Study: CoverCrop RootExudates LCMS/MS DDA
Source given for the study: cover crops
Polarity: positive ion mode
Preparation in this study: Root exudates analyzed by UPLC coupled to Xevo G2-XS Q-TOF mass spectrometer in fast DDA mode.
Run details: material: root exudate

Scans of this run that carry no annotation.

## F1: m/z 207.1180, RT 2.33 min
# mz	height
84.962	100
93.068	13
93.076	9
103.055	26
105.072	17
106.071	20
120.082	27
120.088	14
130.064	11
148.076	13

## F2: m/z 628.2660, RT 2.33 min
# mz	height
214.133	9
214.146	50
215.151	12
232.155	77
346.175	10
426.105	10
610.262	100
610.283	53
611.278	41
628.262	26

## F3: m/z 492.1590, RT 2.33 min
# mz	height
260.104	100
261.108	8
286.086	35
407.155	28
408.153	6

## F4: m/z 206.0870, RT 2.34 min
# mz	height
92.056	14
105.069	22
108.080	12
108.086	13
120.079	20
124.039	100
124.053	56
132.046	10
146.095	13
149.029	18

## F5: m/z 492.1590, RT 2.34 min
# mz	height
260.102	100
261.108	16
278.110	6
286.086	10
407.159	32

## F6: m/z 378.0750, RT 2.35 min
# mz	height
110.076	17
132.049	15
134.044	17
205.085	15
214.155	19
228.049	91
228.068	17
232.153	15
244.154	18
246.062	100

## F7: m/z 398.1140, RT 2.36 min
# mz	height
118.031	44
147.058	100
147.067	29
149.074	13
149.081	14
191.046	16
259.126	15
268.081	35
380.128	29
380.148	12

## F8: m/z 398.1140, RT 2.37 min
# mz	height
118.031	12
147.056	58
147.063	100
149.074	15
149.082	17
151.985	18
197.047	7
268.075	10
268.088	13
380.131	14

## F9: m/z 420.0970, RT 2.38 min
# mz	height
178.135	45
200.087	44
223.096	41
226.141	59
286.169	88
311.082	50
333.096	100
375.101	65
384.162	50
402.181	48

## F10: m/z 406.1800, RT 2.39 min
# mz	height
178.132	10
213.125	12
226.144	27
226.156	12
244.157	100
245.158	16
245.173	10
262.163	11
275.111	9
388.197	45

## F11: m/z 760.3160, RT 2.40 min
# mz	height
214.145	26
232.154	10
366.119	5
398.128	9
607.600	5
686.700	5
717.203	5
742.314	73
743.318	22
760.327	100

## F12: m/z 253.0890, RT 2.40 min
# mz	height
105.068	20
120.081	100
133.091	15
136.085	12
147.083	13
149.026	29
150.027	20
162.074	12
193.136	13
207.152	18
